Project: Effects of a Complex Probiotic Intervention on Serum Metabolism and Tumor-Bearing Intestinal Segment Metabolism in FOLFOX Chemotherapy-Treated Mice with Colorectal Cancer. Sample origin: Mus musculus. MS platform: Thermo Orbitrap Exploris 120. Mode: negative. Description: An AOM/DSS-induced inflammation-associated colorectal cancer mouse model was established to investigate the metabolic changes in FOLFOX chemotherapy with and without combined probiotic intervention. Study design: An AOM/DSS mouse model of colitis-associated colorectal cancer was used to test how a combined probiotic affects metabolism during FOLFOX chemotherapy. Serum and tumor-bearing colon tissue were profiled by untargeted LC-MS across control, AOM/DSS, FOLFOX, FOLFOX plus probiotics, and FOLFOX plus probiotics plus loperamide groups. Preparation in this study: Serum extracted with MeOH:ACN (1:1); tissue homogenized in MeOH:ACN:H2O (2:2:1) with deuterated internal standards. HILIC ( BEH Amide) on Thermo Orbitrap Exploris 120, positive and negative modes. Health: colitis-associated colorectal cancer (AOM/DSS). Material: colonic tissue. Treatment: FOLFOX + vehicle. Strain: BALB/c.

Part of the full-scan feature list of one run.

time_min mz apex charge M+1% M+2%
1.77 577.360 1.7e5 - - -
1.77 476.312 1.7e5 - - -
1.77 172.957 1.4e5 - - -
1.78 909.546 1.5e6 1 51 -
1.78 155.001 1.3e6 - - -
1.78 907.530 1.2e6 1 58 -
1.78 541.324 9.7e5 1 30 -
1.78 656.338 4.8e5 - - -
1.78 386.074 4.6e5 - - -
1.78 486.297 4.2e5 - - -
1.78 235.973 4.2e5 - - -
1.78 520.256 3.7e5 - - -
1.78 725.397 3.6e5 - - -
1.78 158.061 3.1e5 - - -
1.78 666.361 2.8e5 - - -
1.78 527.311 2.8e5 - - -
1.78 536.230 2.3e5 - - -
1.78 546.316 2.2e5 - - -
1.78 360.158 2.1e5 - - -
1.78 540.325 1.9e5 - - -
1.78 565.265 1.9e5 - - -
1.78 692.303 1.8e5 - - -
1.78 171.056 1.7e5 - - -
1.78 620.353 1.5e5 - - -
1.78 307.075 1.3e5 - - -
1.79 654.323 1.2e6 1 25 -
1.79 98.395 9.1e5 - - -
1.79 547.274 8.2e5 1 24 -
1.79 73.029 6.7e5 - - -
1.79 544.300 6.6e5 1 30 -
1.79 581.319 6.4e5 - - -
1.79 563.248 5.5e5 - - -
1.79 262.059 4.9e5 - - -
1.79 925.602 4.8e5 1 55 -
1.79 554.302 4.5e5 1 37 -
1.79 560.273 4.4e5 - - -
1.79 693.380 4.3e5 - - -
1.79 121.029 4.2e5 - - -
1.79 98.506 4.0e5 - - -
1.79 689.387 4.0e5 - - -
